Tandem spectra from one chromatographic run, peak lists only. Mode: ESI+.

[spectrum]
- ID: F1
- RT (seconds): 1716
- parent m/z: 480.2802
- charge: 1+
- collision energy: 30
m/z|Intensität
239.060|100
59.060|91
60.998|88
252.091|80

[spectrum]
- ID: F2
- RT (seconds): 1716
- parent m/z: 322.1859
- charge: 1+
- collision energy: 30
m/z|Intensität
111.080|100
111.101|82
53.962|76
59.944|76

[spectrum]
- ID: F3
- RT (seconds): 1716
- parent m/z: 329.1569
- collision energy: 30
m/z|Intensität
138.005|100
152.963|64
55.926|56

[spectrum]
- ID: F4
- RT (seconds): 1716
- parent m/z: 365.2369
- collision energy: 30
m/z|Intensität
127.017|100
344.100|82
320.271|79
60.080|75
300.763|71
102.042|70
88.906|68

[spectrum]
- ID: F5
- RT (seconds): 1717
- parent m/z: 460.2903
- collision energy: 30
m/z|Intensität
88.112|100
119.085|64
102.540|55
285.054|53

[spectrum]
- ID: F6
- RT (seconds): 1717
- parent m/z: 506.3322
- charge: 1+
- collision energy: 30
m/z|Intensität
88.112|100
97.065|67
123.080|44
113.059|43
185.159|43
62.944|39
154.135|37

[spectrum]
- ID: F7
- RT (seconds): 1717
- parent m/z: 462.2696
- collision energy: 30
m/z|Intensität
88.112|100
115.075|57
74.097|33
111.850|32
92.122|31
340.761|30

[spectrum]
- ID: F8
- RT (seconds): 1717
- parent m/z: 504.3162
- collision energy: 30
m/z|Intensität
88.112|100
97.064|49
102.127|48
257.268|40
90.006|38

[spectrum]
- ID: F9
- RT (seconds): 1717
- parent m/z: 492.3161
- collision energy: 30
m/z|Intensität
74.097|100
123.080|97
59.060|95
403.310|90
97.065|87
157.086|86
283.785|77

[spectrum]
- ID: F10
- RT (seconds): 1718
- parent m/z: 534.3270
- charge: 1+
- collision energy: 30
m/z|Intensität
74.097|100
97.065|66
101.059|63
181.087|60

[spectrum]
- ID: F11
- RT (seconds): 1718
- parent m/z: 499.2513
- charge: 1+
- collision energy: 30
m/z|Intensität
123.042|100
78.896|90
447.471|89
499.247|88

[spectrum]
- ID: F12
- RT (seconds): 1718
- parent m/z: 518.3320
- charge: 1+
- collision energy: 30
m/z|Intensität
88.112|100
341.886|73
221.499|65
217.158|65
205.315|62
62.561|60
274.433|60

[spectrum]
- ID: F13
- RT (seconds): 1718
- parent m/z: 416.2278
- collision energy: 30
m/z|Intensität
88.112|100
113.060|46
74.096|38
291.240|35
99.045|34

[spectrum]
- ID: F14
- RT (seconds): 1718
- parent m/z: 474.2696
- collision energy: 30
m/z|Intensität
88.113|100
123.081|52
74.096|44
124.901|41

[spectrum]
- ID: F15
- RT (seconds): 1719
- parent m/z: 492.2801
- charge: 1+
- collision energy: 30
m/z|Intensität
99.044|100
88.112|96
59.061|92
97.065|87
69.070|85
74.096|82
306.104|81
347.229|72

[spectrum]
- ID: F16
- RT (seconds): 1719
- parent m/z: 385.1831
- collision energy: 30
m/z|Intensität
88.112|100
97.065|95
120.966|81
168.049|74
280.810|72
60.008|68

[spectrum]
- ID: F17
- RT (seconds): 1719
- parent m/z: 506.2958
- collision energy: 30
m/z|Intensität
88.112|100
97.065|55
59.010|48
358.847|40

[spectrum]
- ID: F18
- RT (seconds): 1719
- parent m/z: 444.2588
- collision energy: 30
m/z|Intensität
88.112|100
94.631|37
168.806|34
271.232|33

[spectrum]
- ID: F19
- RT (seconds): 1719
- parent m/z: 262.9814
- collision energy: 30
m/z|Intensität
104.992|100
51.784|24
63.513|23
248.436|21
122.961|19
58.238|19
105.000|19
58.746|17

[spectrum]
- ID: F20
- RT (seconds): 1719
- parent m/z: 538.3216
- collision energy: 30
m/z|Intensität
58.258|100
120.492|99
185.994|97
330.170|95
394.928|91
174.415|91
127.386|88

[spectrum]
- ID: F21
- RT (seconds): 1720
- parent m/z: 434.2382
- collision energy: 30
m/z|Intensität
88.112|100
74.097|83
97.065|49
101.060|46
123.079|45
419.311|39
141.091|38
83.982|38

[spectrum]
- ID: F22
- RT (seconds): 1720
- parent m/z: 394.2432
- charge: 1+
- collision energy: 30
m/z|Intensität
178.732|100
132.340|95
147.579|93
108.542|91
60.803|85
311.234|85
370.986|84
272.494|83

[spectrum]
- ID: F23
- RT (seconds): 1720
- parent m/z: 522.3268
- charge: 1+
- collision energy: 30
m/z|Intensität
88.112|100
69.657|74
302.990|72
68.756|70
377.439|66
99.792|63
71.757|62

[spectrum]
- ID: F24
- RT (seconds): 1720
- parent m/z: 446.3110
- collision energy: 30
m/z|Intensität
88.112|100
123.080|53
102.128|45
344.901|42
74.096|38
307.918|36
51.070|33

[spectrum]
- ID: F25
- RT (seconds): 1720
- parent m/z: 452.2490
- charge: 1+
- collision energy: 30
m/z|Intensität
262.148|100
105.654|91
75.429|86
423.528|85
55.931|83
152.519|78

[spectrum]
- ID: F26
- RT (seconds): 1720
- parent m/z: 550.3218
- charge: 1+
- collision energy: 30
m/z|Intensität
97.065|100
73.788|73
145.286|72
95.365|70

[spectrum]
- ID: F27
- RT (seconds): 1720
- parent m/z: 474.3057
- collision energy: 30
m/z|Intensität
88.112|100
74.096|41
73.670|33
203.055|31

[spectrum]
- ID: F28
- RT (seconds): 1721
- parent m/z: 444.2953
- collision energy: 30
m/z|Intensität
88.112|100
398.488|89
122.784|82
105.837|74

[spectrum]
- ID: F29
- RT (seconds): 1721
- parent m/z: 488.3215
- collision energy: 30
m/z|Intensität
88.112|100
139.943|44
179.083|38
434.143|37

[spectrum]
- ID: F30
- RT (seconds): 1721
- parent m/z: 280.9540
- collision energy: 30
m/z|Intensität
104.992|100
233.999|23
80.881|20

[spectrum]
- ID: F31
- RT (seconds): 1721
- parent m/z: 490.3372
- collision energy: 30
m/z|Intensität
88.112|100
97.065|53
265.785|51
75.111|41
52.286|38
53.262|36

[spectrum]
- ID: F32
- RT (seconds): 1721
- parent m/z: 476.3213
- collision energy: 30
m/z|Intensität
88.112|100
59.060|61
348.201|59
99.044|57
53.926|56
74.097|54
117.120|48
97.860|48

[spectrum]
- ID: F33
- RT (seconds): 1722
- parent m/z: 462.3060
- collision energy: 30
m/z|Intensität
88.112|100
99.044|90
102.128|59
123.081|49
97.064|38
59.060|32
129.854|30

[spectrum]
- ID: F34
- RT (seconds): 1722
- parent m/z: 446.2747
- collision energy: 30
m/z|Intensität
88.112|100
102.128|42
65.921|38
123.080|37
59.061|36
306.052|34
85.901|31

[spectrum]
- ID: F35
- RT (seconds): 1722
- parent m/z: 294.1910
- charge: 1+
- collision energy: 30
m/z|Intensität
240.714|100
119.851|98
136.768|93
228.538|88
146.917|84
116.215|84

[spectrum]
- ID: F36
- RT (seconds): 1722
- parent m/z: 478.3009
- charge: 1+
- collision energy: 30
m/z|Intensität
59.060|100
80.373|89
188.663|88
98.599|87
63.790|84
97.064|82
140.368|77
199.684|76
274.389|74

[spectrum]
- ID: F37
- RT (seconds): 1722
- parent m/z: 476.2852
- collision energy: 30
m/z|Intensität
123.080|100
88.112|86
51.162|81
56.805|70
51.214|69

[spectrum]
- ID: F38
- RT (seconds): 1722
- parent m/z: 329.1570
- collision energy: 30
m/z|Intensität
50.755|100
329.156|87
259.045|82
90.328|82
97.065|80

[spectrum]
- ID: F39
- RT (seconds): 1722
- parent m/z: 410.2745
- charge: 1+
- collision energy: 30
m/z|Intensität
57.895|100
97.065|92
368.699|87
96.754|86
148.553|83

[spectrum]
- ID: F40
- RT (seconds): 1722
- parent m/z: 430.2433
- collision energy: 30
m/z|Intensität
88.112|100
264.262|44
388.101|37
207.761|37

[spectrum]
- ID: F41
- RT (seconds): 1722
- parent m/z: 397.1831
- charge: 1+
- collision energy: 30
m/z|Intensität
315.387|100
195.775|95
98.854|83
236.259|81

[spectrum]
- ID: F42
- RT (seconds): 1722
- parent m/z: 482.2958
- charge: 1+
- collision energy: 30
m/z|Intensität
92.648|100
105.602|89
267.312|86
189.995|84
174.703|83

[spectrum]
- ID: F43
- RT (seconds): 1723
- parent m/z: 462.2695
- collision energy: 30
m/z|Intensität
88.112|100
99.044|64
102.128|56
113.060|49
123.080|40
78.974|38
141.092|37

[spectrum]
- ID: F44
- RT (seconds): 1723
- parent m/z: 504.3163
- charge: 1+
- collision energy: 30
m/z|Intensität
88.112|100
72.082|40
464.485|39
99.045|39

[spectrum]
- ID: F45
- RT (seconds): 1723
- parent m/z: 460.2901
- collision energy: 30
m/z|Intensität
88.112|100
123.080|95
59.060|66
385.180|55
304.331|52
89.863|51

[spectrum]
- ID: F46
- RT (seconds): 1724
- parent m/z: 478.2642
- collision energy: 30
m/z|Intensität
97.064|100
88.112|99
101.060|80
123.080|72
149.951|71
273.810|68
92.050|63

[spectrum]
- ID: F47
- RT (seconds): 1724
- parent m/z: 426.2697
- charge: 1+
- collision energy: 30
m/z|Intensität
55.684|100
84.562|99
212.617|96
422.261|96
80.581|95
83.412|90
54.856|89

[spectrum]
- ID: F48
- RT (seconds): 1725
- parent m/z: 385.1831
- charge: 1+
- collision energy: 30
m/z|Intensität
375.864|100
109.065|96
97.064|85
236.099|80

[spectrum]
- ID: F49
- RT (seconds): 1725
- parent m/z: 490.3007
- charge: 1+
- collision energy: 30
m/z|Intensität
88.112|100
98.460|39
96.229|36
59.061|34
70.582|34
59.962|33
115.704|32

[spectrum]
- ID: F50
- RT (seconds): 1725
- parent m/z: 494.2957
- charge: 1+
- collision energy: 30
m/z|Intensität
446.561|100
72.386|97
245.081|97
133.338|95
129.696|90
196.186|90
137.698|89
58.836|87
120.464|83

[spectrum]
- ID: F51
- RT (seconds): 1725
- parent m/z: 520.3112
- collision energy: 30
m/z|Intensität
233.666|100
61.464|88

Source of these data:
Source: Caenorhabditis elegans
Acquired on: Thermo Orbitrap ID-X Tribrid
Study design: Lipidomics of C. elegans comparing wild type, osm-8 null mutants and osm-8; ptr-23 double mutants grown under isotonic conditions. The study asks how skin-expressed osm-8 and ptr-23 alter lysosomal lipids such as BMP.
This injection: method: positive mode lipidomics, C18; genotype: osm-8(dr170) ptr-23(dr180) double mutant; medium: NGM plates with OP50, 51 mM NaCl; time: day 1 adult; material: whole worms (day 1 adults)
Study: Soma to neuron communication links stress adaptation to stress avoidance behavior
